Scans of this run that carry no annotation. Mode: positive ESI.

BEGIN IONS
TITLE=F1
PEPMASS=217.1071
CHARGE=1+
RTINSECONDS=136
55.055 19
66.087 6
83.050 31
85.065 3
89.024 3
89.060 13
98.061 3
101.060 14
111.044 61
113.060 5
127.075 5
129.055 18
130.032 5
155.070 79
173.013 6
173.081 91
199.096 13
217.107 100
END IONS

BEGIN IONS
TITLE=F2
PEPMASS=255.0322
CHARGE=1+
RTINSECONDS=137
68.998 5
123.044 3
137.023 9
161.023 5
165.018 28
179.034 40
207.029 100
209.027 3
255.032 78
END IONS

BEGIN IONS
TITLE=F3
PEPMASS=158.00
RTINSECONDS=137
78.998 15
97.008 47
106.992 28
125.003 100
139.018 5
158.003 3
END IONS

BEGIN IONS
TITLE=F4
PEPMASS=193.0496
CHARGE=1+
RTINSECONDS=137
68.998 3
81.070 2
91.055 5
119.049 13
137.060 7
147.044 5
150.031 4
165.055 100
193.049 39
END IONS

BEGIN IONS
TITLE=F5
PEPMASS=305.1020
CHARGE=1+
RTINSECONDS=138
85.029 6
97.029 2
111.044 3
125.060 3
127.039 4
139.039 100
151.075 5
167.070 23
179.070 24
305.101 11
END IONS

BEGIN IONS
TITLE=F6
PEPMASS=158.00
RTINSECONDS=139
78.998 14
97.008 47
106.992 28
125.003 100
139.018 5
158.003 3
END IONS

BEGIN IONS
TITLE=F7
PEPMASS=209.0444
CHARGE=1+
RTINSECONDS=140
68.998 11
79.055 2
91.054 2
95.050 4
107.050 3
121.029 2
123.044 2
135.044 13
137.023 1
137.059 1
163.039 22
165.055 17
167.034 5
181.050 10
185.928 1
191.034 15
203.938 5
209.044 100
END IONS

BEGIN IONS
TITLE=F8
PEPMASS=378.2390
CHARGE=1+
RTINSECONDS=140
55.055 4
69.070 7
70.066 7
72.081 49
86.097 100
120.081 11
166.086 8
185.165 53
213.160 70
265.154 2
378.240 14
END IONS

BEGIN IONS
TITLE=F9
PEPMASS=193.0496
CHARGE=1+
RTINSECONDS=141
68.998 5
81.070 2
91.055 7
109.065 3
119.049 15
123.044 2
135.081 2
137.060 7
147.044 6
150.031 3
165.055 100
175.039 14
193.049 75
END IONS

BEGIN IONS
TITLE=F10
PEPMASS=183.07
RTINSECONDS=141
56.943 3
72.938 4
81.071 3
90.948 2
109.065 3
113.964 18
131.974 9
141.959 4
159.969 6
165.055 100
END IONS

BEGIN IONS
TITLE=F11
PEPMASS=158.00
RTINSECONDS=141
78.998 14
97.008 46
106.992 27
121.008 2
125.003 100
139.018 5
158.003 2
END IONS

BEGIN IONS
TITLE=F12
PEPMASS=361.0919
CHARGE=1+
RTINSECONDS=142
69.034 18
70.066 8
85.029 24
135.044 4
153.055 82
163.039 12
191.033 3
209.044 100
361.092 70
END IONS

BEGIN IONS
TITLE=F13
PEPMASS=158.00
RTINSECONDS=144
78.998 15
97.008 50
106.992 28
125.003 100
139.018 5
158.003 2
END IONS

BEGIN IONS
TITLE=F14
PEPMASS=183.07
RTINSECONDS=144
56.943 6
72.938 7
81.070 3
90.948 4
98.985 40
109.065 3
113.964 33
127.016 14
131.974 18
141.959 7
155.047 6
159.969 11
165.055 100
END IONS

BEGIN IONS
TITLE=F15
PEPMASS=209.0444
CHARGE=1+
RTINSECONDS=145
65.039 1
68.998 10
79.055 3
91.055 1
95.050 4
107.050 4
121.029 3
123.044 2
135.044 14
137.060 1
163.039 21
165.055 16
167.034 5
181.050 13
185.928 2
191.034 28
203.938 7
209.045 100
END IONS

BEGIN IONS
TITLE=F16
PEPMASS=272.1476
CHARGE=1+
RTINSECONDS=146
159.068 1
160.071 1
186.075 1
199.050 2
200.054 4
214.074 14
215.077 38
216.085 4
272.147 100
END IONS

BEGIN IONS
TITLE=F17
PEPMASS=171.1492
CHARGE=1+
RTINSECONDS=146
55.055 12
69.071 3
72.045 53
83.086 15
89.072 55
97.008 3
97.102 3
120.024 2
125.096 2
126.956 3
144.966 2
147.963 2
148.018 3
171.149 100
END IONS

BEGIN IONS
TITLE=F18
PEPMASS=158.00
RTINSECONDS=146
78.998 15
97.008 49
106.992 26
121.008 2
125.003 100
139.018 5
158.003 2
END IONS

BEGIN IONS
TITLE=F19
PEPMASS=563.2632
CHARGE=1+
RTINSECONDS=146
236.056 37
293.126 100
563.263 33
END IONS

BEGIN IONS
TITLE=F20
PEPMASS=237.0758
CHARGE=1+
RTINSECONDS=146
55.934 5
105.070 7
121.029 19
133.065 6
135.044 6
135.081 9
161.060 11
163.039 30
163.075 29
177.018 33
183.912 5
191.034 32
191.070 34
203.938 5
209.044 7
213.923 20
219.065 100
237.076 93
END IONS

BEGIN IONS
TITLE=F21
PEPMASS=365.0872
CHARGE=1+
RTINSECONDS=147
70.066 5
85.029 8
97.029 3
127.039 28
139.039 100
163.039 2
165.055 3
179.034 16
209.045 35
221.045 3
347.076 49
365.087 29
END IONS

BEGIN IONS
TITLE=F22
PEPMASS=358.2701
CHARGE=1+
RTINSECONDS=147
69.071 3
70.066 2
86.097 100
199.181 42
227.176 50
245.187 3
358.270 9
END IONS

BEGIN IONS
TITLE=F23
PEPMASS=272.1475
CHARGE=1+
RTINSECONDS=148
66.940 1
160.071 1
199.050 1
200.054 3
214.074 11
215.077 35
216.085 4
272.147 100
END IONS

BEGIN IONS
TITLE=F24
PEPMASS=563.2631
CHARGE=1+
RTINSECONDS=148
236.056 35
293.126 100
563.263 39
END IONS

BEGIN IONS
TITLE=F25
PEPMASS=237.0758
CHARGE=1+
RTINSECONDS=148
55.935 5
79.055 3
105.070 5
121.029 6
133.065 8
135.081 9
161.060 13
163.039 12
163.075 20
177.018 11
183.912 4
191.034 12
191.070 30
201.922 3
203.938 4
213.923 17
219.065 55
237.076 100
END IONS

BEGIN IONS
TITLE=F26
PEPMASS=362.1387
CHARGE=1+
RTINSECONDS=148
233.120 4
244.112 2
246.128 3
260.143 2
274.122 2
276.138 3
288.138 3
299.130 2
300.138 12
316.133 7
344.128 69
362.139 100
END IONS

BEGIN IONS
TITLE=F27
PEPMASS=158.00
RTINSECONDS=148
78.998 16
97.008 50
106.992 27
125.003 100
139.018 5
148.019 3
158.003 2
END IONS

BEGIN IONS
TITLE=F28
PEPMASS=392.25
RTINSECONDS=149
57.071 8
65.972 7
69.071 8
71.086 16
86.097 100
120.081 2
121.029 4
149.023 94
150.027 43
167.034 13
168.037 6
199.181 30
227.175 47
279.169 5
280.163 4
392.253 7
END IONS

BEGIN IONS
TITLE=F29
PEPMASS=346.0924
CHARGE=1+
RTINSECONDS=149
68.998 11
94.066 11
120.045 37
135.044 15
137.060 7
138.055 40
163.039 24
165.055 23
167.034 7
181.049 11
191.033 12
209.045 40
240.066 14
266.081 6
285.063 27
286.071 17
328.082 100
346.092 61
END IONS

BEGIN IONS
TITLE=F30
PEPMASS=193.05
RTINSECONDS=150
68.998 3
91.055 6
119.049 15
123.044 2
137.060 8
147.044 6
150.031 3
165.055 100
193.049 33
END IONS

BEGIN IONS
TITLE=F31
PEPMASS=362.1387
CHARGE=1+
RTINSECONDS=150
233.120 3
244.112 2
246.127 4
260.143 2
276.138 3
288.138 3
299.130 2
300.138 11
316.133 6
344.128 75
362.139 100
END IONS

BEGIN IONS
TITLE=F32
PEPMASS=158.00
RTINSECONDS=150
78.998 16
97.008 48
106.992 26
111.024 2
125.003 100
139.018 5
148.018 2
158.003 3
END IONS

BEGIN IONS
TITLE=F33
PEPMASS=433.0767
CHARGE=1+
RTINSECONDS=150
70.066 14
86.097 4
98.985 8
120.081 4
135.044 8
137.024 4
163.039 12
165.018 16
179.034 38
181.049 8
191.034 12
207.029 67
209.045 12
263.140 6
369.060 5
397.056 32
415.066 100
433.076 7
END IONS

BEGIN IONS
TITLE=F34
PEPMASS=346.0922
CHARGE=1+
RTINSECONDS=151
95.050 5
120.045 48
135.044 16
137.060 5
138.055 48
163.039 19
165.054 24
167.035 5
181.049 6
191.034 13
209.045 56
240.066 22
266.081 7
285.062 22
286.071 16
328.082 100
328.119 6
346.093 60
END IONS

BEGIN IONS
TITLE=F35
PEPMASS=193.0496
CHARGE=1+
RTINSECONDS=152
68.998 4
91.055 4
119.049 13
137.060 7
147.044 5
150.031 3
165.055 100
193.050 31
END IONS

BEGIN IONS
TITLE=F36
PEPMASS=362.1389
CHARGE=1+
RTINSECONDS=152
70.066 2
233.121 5
244.112 2
246.129 2
276.140 2
288.138 4
299.131 2
300.138 12
316.135 6
321.025 3
344.128 72
362.139 100
END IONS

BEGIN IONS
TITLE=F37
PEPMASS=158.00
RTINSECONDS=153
78.998 14
97.008 46
106.992 26
125.003 100
139.018 5
158.003 3
END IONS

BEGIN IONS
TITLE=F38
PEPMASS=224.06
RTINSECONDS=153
65.943 27
91.058 19
93.070 21
114.948 21
132.959 25
155.975 85
156.983 27
165.055 22
174.055 8
174.993 18
177.956 45
192.041 13
200.973 100
206.056 12
208.032 23
209.011 7
210.012 83
210.076 36
END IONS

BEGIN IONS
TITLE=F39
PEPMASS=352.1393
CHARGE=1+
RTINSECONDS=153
67.055 2
85.065 3
95.050 2
99.045 28
193.051 5
219.065 100
221.044 6
223.060 12
225.089 2
271.097 14
299.091 2
317.102 3
335.112 52
352.141 10
END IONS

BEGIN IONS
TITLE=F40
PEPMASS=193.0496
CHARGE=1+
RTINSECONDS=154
68.998 3
91.055 4
119.049 14
123.045 2
137.060 8
147.044 6
150.031 3
165.055 100
193.050 33
END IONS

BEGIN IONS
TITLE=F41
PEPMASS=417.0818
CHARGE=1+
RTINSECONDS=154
68.998 7
95.050 4
135.044 11
163.039 18
165.055 8
167.034 5
181.050 5
191.034 16
192.042 5
209.044 63
237.055 5
265.050 5
321.041 7
335.054 6
339.051 8
355.081 10
381.060 100
399.071 19
END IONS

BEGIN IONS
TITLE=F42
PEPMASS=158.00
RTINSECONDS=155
78.998 15
97.008 49
106.992 28
125.003 100
139.018 5
148.019 3
158.003 2
END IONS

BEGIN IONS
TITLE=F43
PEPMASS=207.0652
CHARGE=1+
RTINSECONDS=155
55.019 3
91.054 3
103.055 3
115.964 2
118.041 3
133.065 14
137.060 2
143.016 2
151.075 6
161.060 4
164.047 6
165.018 6
179.035 12
179.070 100
207.065 38
END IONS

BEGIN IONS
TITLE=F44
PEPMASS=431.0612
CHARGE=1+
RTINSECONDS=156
68.998 3
98.985 9
123.044 3
137.024 5
151.039 5
161.023 2
165.018 17
177.018 5
178.026 7
179.034 33
206.021 7
207.029 66
208.036 4
209.044 14
223.024 23
224.031 26
225.039 17
431.061 100
END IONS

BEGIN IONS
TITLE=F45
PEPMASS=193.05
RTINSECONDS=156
68.998 3
91.055 5
119.049 14
137.060 7
147.044 6
150.031 3
165.055 100
193.050 35
END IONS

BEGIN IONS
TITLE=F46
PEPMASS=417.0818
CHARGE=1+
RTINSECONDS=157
68.998 7
70.066 3
135.044 10
163.039 18
165.055 8
181.049 3
191.034 10
192.042 7
193.050 3
209.045 61
237.055 6
321.041 3
335.055 3
339.053 8
355.081 7
381.061 100
381.110 3
399.070 16
END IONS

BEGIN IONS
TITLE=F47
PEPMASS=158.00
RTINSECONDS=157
78.998 15
97.008 48
106.992 29
125.003 100
139.018 5
158.003 3
END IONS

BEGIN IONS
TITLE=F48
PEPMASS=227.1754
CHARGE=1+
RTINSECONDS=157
69.071 10
72.045 6
86.097 100
97.065 2
98.097 5
114.092 10
154.159 18
163.039 3
165.055 2
167.060 2
181.049 2
182.154 23
195.055 8
199.181 25
203.938 3
209.045 10
227.175 85
END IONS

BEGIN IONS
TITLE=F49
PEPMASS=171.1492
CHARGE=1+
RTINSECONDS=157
53.940 4
55.055 12
69.071 5
72.045 53
83.086 13
88.953 2
89.072 58
97.008 6
107.086 1
120.024 2
126.956 5
130.008 3
144.966 4
148.018 7
153.128 2
171.149 100
END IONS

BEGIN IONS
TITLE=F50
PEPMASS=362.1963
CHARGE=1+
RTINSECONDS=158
70.066 100
300.139 3
316.133 3
344.129 20
362.196 33
END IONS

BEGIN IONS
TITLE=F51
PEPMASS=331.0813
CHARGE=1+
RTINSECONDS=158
85.029 3
139.039 25
175.039 12
193.050 100
205.049 10
277.070 3
331.082 8
END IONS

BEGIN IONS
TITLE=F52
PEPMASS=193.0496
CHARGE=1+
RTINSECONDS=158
68.998 4
91.055 5
109.065 2
119.049 11
123.044 2
137.060 6
147.044 5
150.031 3
165.055 73
175.039 25
193.050 100
END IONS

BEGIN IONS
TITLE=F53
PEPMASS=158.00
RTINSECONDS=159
78.998 15
97.008 49
106.992 28
125.003 100
139.018 5
148.019 2
158.003 3
END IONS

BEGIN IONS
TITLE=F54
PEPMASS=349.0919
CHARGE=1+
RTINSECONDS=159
55.019 12
65.891 6
127.039 2
139.039 12
165.055 14
178.027 7
193.014 13
193.050 36
205.049 2
206.022 5
211.060 20
221.044 100
224.031 9
251.056 5
277.071 51
289.071 7
331.081 36
349.091 9
END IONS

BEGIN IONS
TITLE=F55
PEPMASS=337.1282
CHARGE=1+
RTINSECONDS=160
55.019 5
91.055 3
177.054 5
185.096 5
201.091 3
207.065 7
215.107 21
219.066 4
230.058 3
231.066 10
245.081 31
247.097 4
259.096 25
273.112 14
283.097 9
301.107 79
319.118 100
337.127 4
END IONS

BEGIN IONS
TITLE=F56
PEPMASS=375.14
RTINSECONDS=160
95.086 11
171.044 14
173.060 25
199.039 21
201.055 10
213.055 23
217.050 100
229.049 17
241.050 13
251.106 20
269.117 11
279.101 19
297.112 21
315.123 81
321.112 6
339.123 46
357.133 53
375.143 13
END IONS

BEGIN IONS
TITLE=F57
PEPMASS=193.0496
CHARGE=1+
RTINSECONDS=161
68.998 4
91.055 7
119.049 14
123.044 2
137.060 8
147.044 6
150.031 3
165.055 100
175.039 13
193.050 80
END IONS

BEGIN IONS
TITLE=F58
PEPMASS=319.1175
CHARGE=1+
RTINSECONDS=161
55.019 5
177.055 4
185.095 5
195.066 5
207.065 9
215.106 19
219.066 6
221.044 9
229.123 5
231.065 9
245.081 27
247.096 5
257.118 4
259.096 22
273.112 21
283.096 9
301.107 100
319.118 64
END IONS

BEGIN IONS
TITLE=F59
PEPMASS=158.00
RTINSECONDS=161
78.998 16
97.008 49
106.992 28
125.003 100
139.018 5
148.019 3
158.003 3
END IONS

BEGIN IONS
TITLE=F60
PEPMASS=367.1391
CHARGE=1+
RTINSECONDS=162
71.050 7
99.045 39
105.070 2
117.055 4
175.039 5
204.042 5
219.065 100
237.076 6
271.096 22
317.102 4
349.130 9
END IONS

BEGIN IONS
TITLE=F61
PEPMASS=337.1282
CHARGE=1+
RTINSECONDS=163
55.019 5
91.055 5
159.044 9
177.055 11
185.096 5
207.065 40
215.107 14
219.065 6
229.122 5
231.065 10
245.081 37
247.096 5
259.097 17
273.112 23
283.097 10
301.107 100
319.118 79
337.128 9
END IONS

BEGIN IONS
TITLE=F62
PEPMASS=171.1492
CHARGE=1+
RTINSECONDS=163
53.940 1
55.055 9
69.071 7
72.045 55
81.071 1
83.086 15
88.953 2
89.072 58
93.070 1
95.086 2
97.008 5
126.955 5
130.008 3
144.966 4
147.963 1
148.018 6
153.128 2
171.149 100
END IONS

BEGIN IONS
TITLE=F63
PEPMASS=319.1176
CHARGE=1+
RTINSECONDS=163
55.019 5
91.055 5
159.044 6
177.055 6
207.065 26
215.106 4
219.065 4
227.106 3
229.123 3
230.057 3
231.065 9
245.081 38
247.097 5
259.096 5
273.112 21
283.096 9
301.107 100
319.118 60
END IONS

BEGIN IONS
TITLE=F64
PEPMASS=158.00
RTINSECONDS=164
78.998 14
97.008 48
106.992 27
125.003 100
139.018 5
148.019 2
158.003 3
END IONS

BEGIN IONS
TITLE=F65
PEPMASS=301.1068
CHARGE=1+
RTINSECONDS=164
55.019 8
91.055 6
201.054 4
207.065 5
217.050 5
219.065 6
221.045 22
227.107 4
229.122 6
230.057 5
231.065 14
245.081 52
247.096 11
255.101 7
257.117 6
273.112 39
283.096 21
301.107 100
END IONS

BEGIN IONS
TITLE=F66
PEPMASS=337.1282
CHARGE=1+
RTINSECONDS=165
91.055 5
159.044 14
177.054 11
185.096 4
207.065 43
215.107 11
219.065 4
229.122 3
230.058 3
231.065 9
245.081 27
247.097 4
259.097 12
273.112 22
283.097 7
301.107 100
319.118 71
337.128 6
END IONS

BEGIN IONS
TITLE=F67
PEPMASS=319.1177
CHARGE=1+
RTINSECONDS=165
55.019 4
91.055 3
159.044 5
177.055 6
207.065 22
217.050 3
219.065 7
221.045 13
227.107 3
231.066 6
245.081 18
255.101 4
257.117 4
259.096 5
273.112 27
283.097 8
301.107 100
319.118 45
END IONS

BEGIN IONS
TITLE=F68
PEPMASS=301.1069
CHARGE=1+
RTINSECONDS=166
55.019 7
91.055 6
195.065 4
201.055 5
207.065 6
217.050 4
217.086 4
219.065 5
221.045 11
229.122 8
231.065 18
245.081 61
247.097 10
255.102 6
259.097 5
273.112 37
283.097 20
301.107 100
END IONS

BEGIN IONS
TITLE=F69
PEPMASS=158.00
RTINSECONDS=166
78.998 14
97.008 48
106.992 28
125.003 100
139.018 5
148.019 2
158.003 3
END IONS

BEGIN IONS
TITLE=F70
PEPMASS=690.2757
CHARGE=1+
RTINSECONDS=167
55.019 2
159.044 5
177.054 10
207.065 37
215.107 12
219.065 5
231.065 11
245.081 30
247.097 4
258.088 2
259.097 8
273.112 18
301.107 76
319.118 73
337.128 100
354.154 56
407.964 2
536.749 2
END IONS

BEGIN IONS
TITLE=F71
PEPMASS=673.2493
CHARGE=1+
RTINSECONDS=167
55.019 4
159.045 7
177.055 10
179.974 4
207.065 26
215.107 4
217.050 3
219.066 4
229.122 4
231.066 13
245.080 29
259.097 4
273.113 29
283.096 4
301.107 84
319.118 82
337.128 100
504.938 3
END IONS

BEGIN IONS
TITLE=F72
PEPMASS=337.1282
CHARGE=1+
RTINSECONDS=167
55.019 4
66.085 5
91.055 5
159.044 12
177.055 14
207.065 56
215.107 10
219.065 6
221.045 4
229.123 4
231.065 9
245.081 26
247.097 4
259.097 11
273.112 30
283.096 8
301.107 100
319.118 68
END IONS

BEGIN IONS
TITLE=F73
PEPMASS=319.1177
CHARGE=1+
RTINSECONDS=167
55.019 5
91.055 6
159.044 8
177.055 9
207.065 28
219.065 7
221.044 4
227.107 3
229.122 4
230.058 3
231.065 11
245.081 30
247.097 5
259.097 5
273.112 29
283.097 8
301.107 100
319.118 52
END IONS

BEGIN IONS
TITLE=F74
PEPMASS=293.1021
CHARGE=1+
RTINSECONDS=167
97.065 6
139.039 3
151.039 9
167.034 4
179.034 100
236.056 3
247.097 22
257.081 6
275.091 6
293.101 73
END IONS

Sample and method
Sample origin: Penicillium brevicompactum
Instrument: Q Exactive Plus
Preparation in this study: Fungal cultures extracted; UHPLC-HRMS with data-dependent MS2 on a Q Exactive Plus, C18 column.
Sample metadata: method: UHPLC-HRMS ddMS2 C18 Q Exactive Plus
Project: environmental fungi dataset 01
MassIVE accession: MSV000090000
